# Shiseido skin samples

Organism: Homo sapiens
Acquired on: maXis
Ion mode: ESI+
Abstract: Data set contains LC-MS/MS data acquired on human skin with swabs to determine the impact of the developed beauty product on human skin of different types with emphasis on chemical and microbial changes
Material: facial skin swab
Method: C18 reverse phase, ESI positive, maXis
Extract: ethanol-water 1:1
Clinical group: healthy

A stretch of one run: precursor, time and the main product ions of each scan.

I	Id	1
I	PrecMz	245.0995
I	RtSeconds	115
#;peak_mz;height
1;87.043;11
2;185.182;11
3;192.037;16
4;217.043;13
5;230.928;10
6;245.100;100

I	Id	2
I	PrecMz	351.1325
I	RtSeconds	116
#;peak_mz;height
1;99.042;11
2;117.001;7
3;151.107;11
4;201.042;7
5;206.893;7
6;215.021;9
7;229.034;6
8;234.957;5
9;236.902;8
10;237.059;4
11;255.038;5
12;263.072;4
13;275.797;6
14;307.109;6
15;327.861;11
16;333.028;15
17;349.149;9
18;349.186;27
19;351.136;100

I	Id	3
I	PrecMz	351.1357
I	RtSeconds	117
#;peak_mz;height
1;189.045;10
2;191.064;11
3;201.086;2
4;207.050;12
5;208.254;2
6;217.036;6
7;219.046;9
8;231.088;9
9;237.073;13
10;247.121;4
11;263.084;12
12;307.101;21
13;307.136;6
14;307.218;8
15;313.880;8
16;314.867;7
17;324.892;9
18;333.022;6
19;333.205;3
20;346.233;7
21;349.181;11
22;351.134;100

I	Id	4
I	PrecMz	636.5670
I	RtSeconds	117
#;peak_mz;height
1;176.069;100
2;208.059;10
3;219.054;11
4;230.252;3
5;343.972;12
6;353.125;9
7;370.874;2
8;424.850;3
9;448.862;14
10;453.300;17
11;487.813;10
12;487.880;14
13;506.805;3
14;554.014;9
15;564.762;13
16;574.012;10
17;582.248;7
18;594.240;15
19;613.019;3

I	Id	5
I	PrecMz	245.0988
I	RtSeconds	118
#;peak_mz;height
1;85.027;10
2;128.068;3
3;226.999;8
4;245.097;100

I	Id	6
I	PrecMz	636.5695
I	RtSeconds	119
#;peak_mz;height
1;154.057;10
2;176.069;100
3;316.846;8
4;345.992;6
5;351.128;13
6;381.138;7
7;383.809;8
8;403.062;12
9;422.330;12
10;455.919;7
11;457.423;8
12;458.915;7
13;469.879;15
14;522.065;4
15;543.019;6
16;564.788;5
17;569.767;9
18;608.579;9
19;614.931;8

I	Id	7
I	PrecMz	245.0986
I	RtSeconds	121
#;peak_mz;height
1;156.110;12
2;172.915;5
3;188.983;26
4;229.016;12
5;245.097;100

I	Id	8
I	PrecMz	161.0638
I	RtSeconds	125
#;peak_mz;height
1;84.969;4
2;113.034;3
3;117.039;10
4;118.067;3
5;126.043;4
6;139.052;24
7;141.973;3
8;144.000;7
9;148.057;1
10;152.951;3
11;161.063;100

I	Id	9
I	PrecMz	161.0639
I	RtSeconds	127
#;peak_mz;height
1;84.959;2
2;97.970;2
3;117.044;2
4;126.044;7
5;127.042;2
6;130.043;2
7;135.046;2
8;138.046;3
9;139.051;13
10;141.959;2
11;143.996;3
12;144.070;2
13;145.017;5
14;145.819;1
15;161.064;100

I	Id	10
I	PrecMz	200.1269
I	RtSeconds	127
#;peak_mz;height
1;95.083;38
2;96.089;16
3;112.111;17
4;151.049;25
5;154.124;100
6;154.146;32
7;158.122;8
8;200.125;82

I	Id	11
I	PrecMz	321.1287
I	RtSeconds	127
#;peak_mz;height
1;91.073;5
2;131.071;2
3;136.073;3
4;151.093;3
5;207.059;4
6;230.011;1
7;233.072;4
8;243.077;3
9;243.855;1
10;277.097;4
11;286.280;2
12;300.900;4
13;303.088;3
14;303.898;1
15;306.901;5
16;313.931;2
17;321.131;100

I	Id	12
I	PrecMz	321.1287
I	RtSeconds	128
#;peak_mz;height
1;107.071;4
2;145.014;3
3;162.103;5
4;173.163;4
5;192.912;8
6;224.018;3
7;225.845;1
8;261.139;3
9;271.126;2
10;275.107;4
11;277.106;3
12;319.126;3
13;319.178;3
14;319.262;3
15;321.131;100

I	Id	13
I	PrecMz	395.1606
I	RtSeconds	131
#;peak_mz;height
1;129.099;3
2;145.121;3
3;162.984;3
4;175.022;3
5;215.961;5
6;219.061;4
7;237.111;4
8;245.057;3
9;248.041;4
10;263.081;13
11;264.082;3
12;281.091;6
13;307.111;4
14;308.114;4
15;333.883;3
16;339.883;3
17;347.000;3
18;347.894;3
19;351.130;8
20;351.246;3
21;373.201;3
22;395.166;100

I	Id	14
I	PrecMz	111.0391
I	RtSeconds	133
#;peak_mz;height
1;90.015;100
2;90.047;23
3;96.008;93
4;97.941;11
5;99.013;95
6;99.052;32
7;104.921;26

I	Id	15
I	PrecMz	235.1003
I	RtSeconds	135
#;peak_mz;height
1;145.022;9
2;145.050;8
3;160.058;23
4;177.087;9
5;182.067;7
6;189.042;8
7;189.940;2
8;190.238;3
9;191.799;2
10;204.081;12
11;207.051;3
12;216.933;2
13;219.051;6
14;235.100;100

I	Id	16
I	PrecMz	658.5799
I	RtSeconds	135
#;peak_mz;height
1;198.084;100
2;199.082;6
3;247.937;8
4;325.959;10
5;391.052;6
6;395.154;4
7;401.258;6
8;426.909;4
9;433.142;6
10;435.854;7
11;453.244;2
12;468.027;4
13;509.786;5
14;524.856;7
15;534.784;6
16;544.845;5
17;549.785;2
18;566.953;4
19;570.783;2
20;611.800;5

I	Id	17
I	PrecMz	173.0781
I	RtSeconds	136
#;peak_mz;height
1;115.971;6
2;122.015;5
3;133.979;8
4;148.049;8
5;149.980;7
6;173.079;100

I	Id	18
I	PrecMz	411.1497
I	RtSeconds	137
#;peak_mz;height
1;157.077;3
2;189.043;6
3;190.050;4
4;207.049;7
5;225.058;3
6;226.119;4
7;233.070;21
8;234.072;4
9;237.142;4
10;251.082;10
11;277.094;14
12;290.887;3
13;303.126;3
14;305.088;3
15;321.122;15
16;358.816;3
17;365.148;100
18;366.154;15
19;367.105;3
20;367.150;4
21;372.011;3
22;388.281;3

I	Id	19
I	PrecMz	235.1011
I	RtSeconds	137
#;peak_mz;height
1;100.041;7
2;138.042;9
3;145.052;14
4;154.053;12
5;160.051;18
6;161.053;7
7;175.026;10
8;182.069;7
9;187.925;3
10;191.057;6
11;198.932;9
12;204.082;18
13;209.070;8
14;210.955;7
15;213.091;7
16;219.053;6
17;235.102;100

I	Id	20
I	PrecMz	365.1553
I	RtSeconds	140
#;peak_mz;height
1;75.062;8
2;173.064;5
3;220.101;8
4;280.971;5
5;293.159;3
6;321.115;3
7;363.003;4
8;363.158;19
9;365.159;100

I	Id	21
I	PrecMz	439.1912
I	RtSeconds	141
#;peak_mz;height
1;135.107;2
2;219.056;1
3;225.908;2
4;262.063;1
5;263.081;4
6;296.902;1
7;316.837;2
8;347.186;1
9;351.127;2
10;359.018;1
11;363.950;1
12;379.016;1
13;383.966;2
14;384.674;1
15;395.155;3
16;437.240;2
17;439.193;100

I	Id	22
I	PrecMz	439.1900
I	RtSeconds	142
#;peak_mz;height
1;176.030;3
2;205.062;3
3;207.049;3
4;237.061;2
5;283.003;2
6;289.092;4
7;303.071;3
8;307.102;3
9;314.847;3
10;351.134;7
11;359.861;3
12;364.385;2
13;368.892;2
14;371.028;3
15;378.932;3
16;395.158;4
17;396.154;2
18;416.892;2
19;430.358;3
20;433.521;3
21;437.197;4
22;439.192;100

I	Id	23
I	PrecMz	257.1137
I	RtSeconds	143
#;peak_mz;height
1;90.978;5
2;130.958;1
3;133.082;5
4;134.090;4
5;160.055;10
6;167.086;3
7;201.039;5
8;202.109;2
9;204.081;12
10;205.039;4
11;213.084;4
12;219.048;6
13;222.006;6
14;226.094;5
15;235.100;5
16;237.065;3
17;238.947;2
18;239.152;7
19;241.146;3
20;246.148;3
21;253.963;4
22;257.115;100

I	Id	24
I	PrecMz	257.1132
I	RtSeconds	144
#;peak_mz;height
1;150.912;3
2;153.052;4
3;154.057;5
4;166.023;5
5;182.069;23
6;187.027;4
7;204.085;15
8;205.034;4
9;211.090;5
10;217.054;4
11;221.225;3
12;226.103;4
13;227.984;3
14;229.019;4
15;234.057;3
16;235.852;2
17;237.933;5
18;239.148;18
19;257.115;100

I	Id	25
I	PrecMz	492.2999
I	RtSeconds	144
#;peak_mz;height
1;169.085;8
2;185.068;9
3;203.937;8
4;207.124;9
5;251.142;7
6;276.845;8
7;295.108;12
8;401.218;8
9;423.224;100
10;424.219;10
11;424.827;7
12;427.200;8
13;434.479;13
14;435.208;9
15;445.202;77
16;446.206;12
17;446.894;10
18;447.125;8
19;452.836;15
20;475.277;89
21;476.276;9
22;477.293;7

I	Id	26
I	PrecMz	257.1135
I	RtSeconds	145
#;peak_mz;height
1;89.063;11
2;123.118;6
3;133.088;7
4;158.117;5
5;160.059;17
6;161.055;6
7;165.094;5
8;167.045;7
9;167.068;12
10;182.073;16
11;199.077;5
12;204.086;14
13;239.149;12
14;240.155;2
15;246.063;6
16;257.115;100

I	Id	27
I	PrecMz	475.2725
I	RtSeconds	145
#;peak_mz;height
1;99.044;10
2;101.060;11
3;133.088;18
4;163.095;8
5;177.109;8
6;189.125;11
7;215.133;8
8;251.148;19
9;293.174;10
10;307.171;12
11;308.108;8
12;308.175;9
13;309.171;9
14;313.207;7
15;332.036;7
16;387.217;9
17;413.231;7
18;431.086;9
19;431.841;8
20;439.190;8
21;473.279;8
22;475.274;100

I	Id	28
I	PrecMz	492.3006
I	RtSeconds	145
#;peak_mz;height
1;145.082;17
2;207.125;29
3;234.902;16
4;294.112;16
5;339.811;19
6;396.233;18
7;398.855;19
8;413.847;19
9;423.222;100
10;424.838;23
11;431.355;16
12;445.140;12
13;445.207;29
14;446.202;28
15;447.174;11
16;455.263;14
17;468.310;12
18;475.279;83
19;476.220;12
20;476.281;46
21;476.787;14
22;477.282;12

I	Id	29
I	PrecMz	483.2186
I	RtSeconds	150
#;peak_mz;height
1;195.034;5
2;269.063;2
3;272.885;2
4;298.838;2
5;304.930;2
6;307.106;2
7;322.142;2
8;331.952;2
9;352.875;2
10;368.897;2
11;374.924;2
12;385.153;4
13;405.343;2
14;406.862;2
15;409.018;2
16;428.852;2
17;446.865;2
18;449.179;2
19;453.919;4
20;464.867;4
21;481.250;2
22;483.219;100

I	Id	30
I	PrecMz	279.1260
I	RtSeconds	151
#;peak_mz;height
1;86.102;7
2;159.036;5
3;167.063;21
4;173.063;7
5;182.068;19
6;187.024;6
7;189.080;23
8;204.084;13
9;207.052;7
10;209.079;8
11;211.951;8
12;226.087;10
13;230.936;6
14;233.073;6
15;235.114;11
16;236.103;9
17;237.069;10
18;251.081;9
19;257.118;13
20;261.087;9
21;263.083;6
22;279.129;100

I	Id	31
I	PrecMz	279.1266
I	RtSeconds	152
#;peak_mz;height
1;103.965;2
2;138.033;2
3;167.064;9
4;175.026;5
5;182.072;17
6;183.162;2
7;204.081;33
8;207.040;6
9;219.056;11
10;223.074;6
11;226.090;1
12;233.063;3
13;237.024;6
14;237.074;7
15;244.946;2
16;257.129;13
17;261.058;6
18;261.086;3
19;263.069;6
20;263.879;1
21;267.952;7
22;279.126;100

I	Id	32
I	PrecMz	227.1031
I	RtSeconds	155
#;peak_mz;height
1;99.862;1
2;110.971;4
3;139.048;1
4;158.964;3
5;160.051;3
6;161.065;12
7;163.026;6
8;183.073;3
9;184.927;3
10;189.045;3
11;196.083;4
12;204.954;1
13;205.087;19
14;206.156;1
15;207.052;9
16;209.047;2
17;223.069;5
18;227.103;100

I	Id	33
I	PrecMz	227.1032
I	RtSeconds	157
#;peak_mz;height
1;225.997;30
2;226.136;40
3;227.030;44
4;227.108;100

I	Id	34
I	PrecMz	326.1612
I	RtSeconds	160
#;peak_mz;height
1;89.057;9
2;147.098;7
3;151.033;11
4;175.038;13
5;175.096;13
6;198.782;2
7;229.073;9
8;239.075;13
9;239.142;12
10;241.095;12
11;257.068;11
12;259.933;9
13;265.110;11
14;265.950;14
15;268.921;6
16;290.146;10
17;309.030;8
18;310.228;7
19;324.155;21
20;324.652;14
21;326.161;100

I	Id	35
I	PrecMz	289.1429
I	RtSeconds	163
#;peak_mz;height
1;139.047;3
2;157.083;21
3;158.012;7
4;160.135;13
5;169.056;3
6;175.026;9
7;176.066;10
8;176.118;4
9;205.059;3
10;207.063;8
11;209.983;7
12;220.931;5
13;275.077;10
14;287.020;14
15;287.140;11
16;289.144;100

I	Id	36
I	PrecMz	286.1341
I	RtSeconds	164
#;peak_mz;height
1;95.086;5
2;108.047;20
3;110.068;6
4;145.049;8
5;156.012;100
6;157.014;9
7;157.082;7
8;158.016;5
9;161.061;11
10;167.033;4
11;167.064;13
12;174.070;11
13;188.971;4
14;189.039;6
15;189.073;12
16;196.082;13
17;206.997;4
18;207.057;5
19;211.088;5
20;243.028;4
21;264.120;6
22;286.136;64

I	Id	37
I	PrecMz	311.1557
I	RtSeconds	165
#;peak_mz;height
1;89.058;4
2;102.108;3
3;129.048;3
4;134.086;3
5;148.048;5
6;168.070;5
7;181.052;3
8;189.089;3
9;192.087;3
10;214.099;3
11;225.087;3
12;233.139;4
13;235.102;3
14;266.121;3
15;271.956;4
16;287.137;3
17;288.134;3
18;293.207;4
19;295.108;3
20;301.156;6
21;309.149;24
22;311.156;100

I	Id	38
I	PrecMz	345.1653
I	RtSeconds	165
#;peak_mz;height
1;157.077;6
2;163.078;4
3;189.075;3
4;189.113;4
5;204.088;4
6;226.097;7
7;227.032;5
8;233.102;4
9;248.110;11
10;256.122;4
11;263.081;9
12;270.123;7
13;276.164;5
14;301.140;7
15;307.111;6
16;307.140;7
17;311.151;9
18;320.143;12
19;323.123;4
20;337.190;4
21;343.168;7
22;345.168;100

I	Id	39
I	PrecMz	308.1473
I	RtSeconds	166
#;peak_mz;height
1;89.063;1
2;89.091;1
3;151.100;1
4;167.061;2
5;176.070;2
6;182.082;1
7;183.073;1
8;189.037;1
9;189.077;1
10;193.056;1
11;207.058;2
12;218.099;1
13;233.105;1
14;245.066;1
15;255.119;4
16;263.083;1
17;264.122;3
18;274.154;3
19;286.136;11
20;289.280;1
21;300.166;2
22;308.148;100

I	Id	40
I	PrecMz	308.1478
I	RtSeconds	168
#;peak_mz;height
1;117.091;6
2;133.070;6
3;145.054;7
4;161.066;8
5;167.062;6
6;168.065;7
7;174.072;11
8;189.072;7
9;196.085;8
10;211.091;6
11;236.871;8
12;242.107;5
13;246.149;7
14;251.087;6
15;261.877;6
16;264.113;7
17;269.151;9
18;274.127;5
19;288.952;6
20;300.165;9
21;301.148;7
22;308.151;100

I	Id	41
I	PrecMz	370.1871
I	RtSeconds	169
#;peak_mz;height
1;89.059;8
2;133.087;4
3;145.087;4
4;157.080;3
5;215.128;5
6;221.123;4
7;235.045;6
8;244.943;4
9;254.056;5
10;275.948;4
11;320.879;3
12;336.886;5
13;347.159;4
14;349.137;3
15;355.167;4
16;358.239;4
17;362.184;3
18;367.679;21
19;368.176;9
20;368.203;6
21;368.681;5
22;370.188;100

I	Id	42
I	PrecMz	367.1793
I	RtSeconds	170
#;peak_mz;height
1;89.059;7
2;101.059;9
3;133.085;15
4;145.073;5
5;221.138;5
6;225.116;5
7;234.098;4
8;234.178;4
9;242.115;5
10;248.104;8
11;292.132;7
12;298.102;6
13;307.121;4
14;333.167;10
15;333.200;5
16;333.686;5
17;342.155;4
18;342.653;5
19;343.144;4
20;348.212;4
21;357.209;4
22;367.179;100

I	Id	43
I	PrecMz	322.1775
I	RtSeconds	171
#;peak_mz;height
1;89.060;74
2;101.061;44
3;127.077;96
4;133.089;51
5;181.091;13
6;189.037;27
7;191.053;38
8;239.143;26
9;242.887;48
10;278.095;55
11;299.070;21
12;305.154;100
13;317.161;32

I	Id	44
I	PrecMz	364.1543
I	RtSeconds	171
#;peak_mz;height
1;98.971;15
2;167.066;42
3;189.088;16
4;196.081;27
5;209.069;19
6;218.987;19
7;219.057;16
8;233.069;30
9;237.109;18
10;243.944;23
11;249.118;20
12;263.076;27
13;277.102;16
14;278.004;22
15;279.096;15
16;297.113;16
17;298.115;19
18;314.104;34
19;319.143;23
20;341.158;100
21;341.651;74
22;343.658;23

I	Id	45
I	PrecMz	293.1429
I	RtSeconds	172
#;peak_mz;height
1;89.058;5
2;133.086;9
3;152.057;5
4;157.082;21
5;158.091;5
6;159.088;3
7;177.110;5
8;178.918;5
9;183.079;9
10;193.139;6
11;202.137;5
12;205.036;4
13;207.055;5
14;224.182;5
15;233.071;5
16;240.106;7
17;249.072;3
18;256.888;3
19;271.137;9
20;277.219;2
21;283.174;3
22;293.144;100

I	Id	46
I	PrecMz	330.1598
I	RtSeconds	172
#;peak_mz;height
1;89.059;10
2;133.087;10
3;145.088;12
4;182.056;11
5;189.043;9
6;233.105;10
7;235.071;12
8;241.068;16
9;254.098;10
10;262.127;14
11;263.104;10
12;277.128;11
13;284.083;11
14;287.119;11
15;288.131;12
16;294.915;14
17;296.151;20
18;308.090;11
19;308.155;10
20;319.182;11
21;323.175;10
22;330.160;100

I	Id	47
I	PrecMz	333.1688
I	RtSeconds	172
#;peak_mz;height
1;109.121;9
2;168.107;11
3;181.037;7
4;207.103;11
5;219.049;7
6;224.114;7
7;233.040;7
8;237.071;10
9;252.911;8
10;253.081;5
11;267.015;9
12;272.882;9
13;277.908;8
14;283.037;8
15;287.037;7
16;313.208;11
17;314.191;13
18;317.997;5
19;326.048;10
20;331.215;23
21;331.327;9
22;333.169;100

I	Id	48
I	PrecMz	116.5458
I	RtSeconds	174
#;peak_mz;height
1;100.023;86
2;115.007;100

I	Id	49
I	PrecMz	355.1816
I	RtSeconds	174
#;peak_mz;height
1;89.060;2
2;103.076;2
3;133.086;3
4;146.092;3
5;173.076;2
6;193.060;3
7;209.110;2
8;219.053;2
9;221.050;2
10;237.059;2
11;238.061;2
12;252.080;2
13;256.838;2
14;263.073;2
15;306.157;2
16;326.913;2
17;338.194;2
18;344.712;2
19;348.091;2
20;350.196;3
21;353.176;9
22;355.184;100

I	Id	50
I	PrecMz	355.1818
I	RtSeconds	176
#;peak_mz;height
1;165.075;10
2;171.118;8
3;181.232;9
4;190.983;14
5;191.060;10
6;193.061;12
7;219.050;29
8;225.119;14
9;237.065;19
10;242.036;13
11;282.953;11
12;295.049;8
13;299.872;13
14;307.140;24
15;308.901;13
16;308.962;16
17;318.018;14
18;331.182;16
19;350.007;9
20;353.265;12
21;353.679;12
22;355.181;100

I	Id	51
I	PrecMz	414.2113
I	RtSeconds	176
#;peak_mz;height
1;133.085;5
2;165.089;5
3;189.090;5
4;227.030;4
5;295.174;4
6;314.838;3
7;317.022;2
8;317.156;3
9;324.159;4
10;337.043;3
11;369.330;5
12;372.190;4
13;378.901;3
14;388.259;3
15;388.883;3
16;395.963;4
17;403.222;6
18;403.723;3
19;411.233;6
20;411.706;32
21;412.208;12
22;414.215;100

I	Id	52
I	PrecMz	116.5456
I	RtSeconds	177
#;peak_mz;height
1;88.077;64
2;115.008;100
3;116.545;41

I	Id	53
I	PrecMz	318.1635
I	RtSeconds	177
#;peak_mz;height
1;89.060;8
2;131.026;13
3;208.188;18
4;209.193;3
5;243.908;10
6;271.117;10
7;297.079;12
8;298.266;11
9;306.099;15
10;318.167;100

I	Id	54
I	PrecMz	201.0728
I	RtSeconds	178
#;peak_mz;height
1;140.958;6
2;181.114;10
3;183.013;8
4;183.982;5
5;185.018;8
6;201.074;100

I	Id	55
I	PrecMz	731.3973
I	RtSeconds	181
#;peak_mz;height
1;163.070;19
2;191.140;19
3;231.082;20
4;334.856;11
5;337.081;24
6;386.314;17
7;419.975;23
8;459.449;12
9;479.166;13
10;480.939;11
11;484.782;16
12;519.310;14
13;524.142;17
14;530.571;14
15;552.909;12
16;578.046;10
17;607.734;14
18;633.680;22
19;635.091;11
20;722.127;10
21;729.189;11
22;731.404;100

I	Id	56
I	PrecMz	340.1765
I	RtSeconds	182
#;peak_mz;height
1;143.023;17
2;157.087;23
3;167.068;19
4;177.108;5
5;219.078;12
6;222.075;17
7;223.999;13
8;233.073;20
9;243.094;17
10;245.033;33
11;247.039;4
12;263.109;13
13;274.071;4
14;276.864;12
15;293.192;15
16;297.097;32
17;307.138;10
18;310.909;5
19;331.165;13
20;333.104;24
21;337.663;14
22;340.176;100

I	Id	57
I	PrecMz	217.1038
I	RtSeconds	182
#;peak_mz;height
1;124.011;4
2;142.081;4
3;151.008;1
4;156.962;3
5;157.083;3
6;158.051;2
7;158.974;4
8;173.017;3
9;181.014;6
10;189.046;13
11;198.961;6
12;199.059;3
13;207.047;4
14;209.074;6
15;217.106;100

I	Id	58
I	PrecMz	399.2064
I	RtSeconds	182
#;peak_mz;height
1;177.117;36
2;184.078;41
3;187.121;48
4;233.068;44
5;259.977;57
6;287.876;44
7;291.269;41
8;314.838;49
9;317.160;47
10;320.380;52
11;325.228;60
12;333.160;31
13;349.186;36
14;353.034;31
15;361.175;97
16;375.197;73
17;381.172;49
18;388.218;30
19;388.728;56
20;389.198;54
21;396.705;63
22;397.211;100

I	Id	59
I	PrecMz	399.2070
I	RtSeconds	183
#;peak_mz;height
1;101.060;14
2;133.080;13
3;220.097;8
4;251.076;15
5;291.124;17
6;310.903;13
7;311.875;19
8;330.935;10
9;332.855;9
10;349.183;15
11;354.896;13
12;365.151;13
13;375.877;9
14;380.851;15
15;383.264;10
16;388.727;11
17;393.212;24
18;395.249;9
19;396.714;19
20;397.243;18
21;397.320;15
22;399.205;100

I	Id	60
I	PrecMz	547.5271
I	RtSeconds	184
#;peak_mz;height
1;115.961;42
2;157.084;41
3;222.965;46
4;227.915;56
5;238.952;86
6;256.968;45
7;263.094;48
8;307.108;46
9;310.877;61
10;317.139;42
11;359.082;36
12;407.167;43
13;428.436;43
14;450.211;46
15;493.031;46
16;503.279;56
17;505.189;69
18;526.258;39
19;526.989;67
20;527.499;100
21;531.298;49
22;547.529;43

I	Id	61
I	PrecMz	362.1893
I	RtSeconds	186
#;peak_mz;height
1;149.128;18
2;193.066;19
3;207.051;20
4;225.082;14
5;227.058;41
6;228.064;17
7;245.076;80
8;248.067;18
9;257.278;16
10;263.083;46
11;268.945;17
12;276.148;21
13;281.084;22
14;283.097;25
15;284.176;15
16;286.892;15
17;329.188;14
18;332.155;26
19;333.121;25
20;360.145;17
21;360.272;15
22;362.189;100

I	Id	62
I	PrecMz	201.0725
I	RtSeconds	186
#;peak_mz;height
1;149.009;7
2;164.921;5
3;181.080;7
4;182.232;1
5;184.965;5
6;190.093;6
7;201.070;100

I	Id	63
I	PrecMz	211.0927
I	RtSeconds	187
#;peak_mz;height
1;127.042;12
2;168.090;14
3;188.969;10
4;189.040;17
5;195.124;18
6;211.091;100
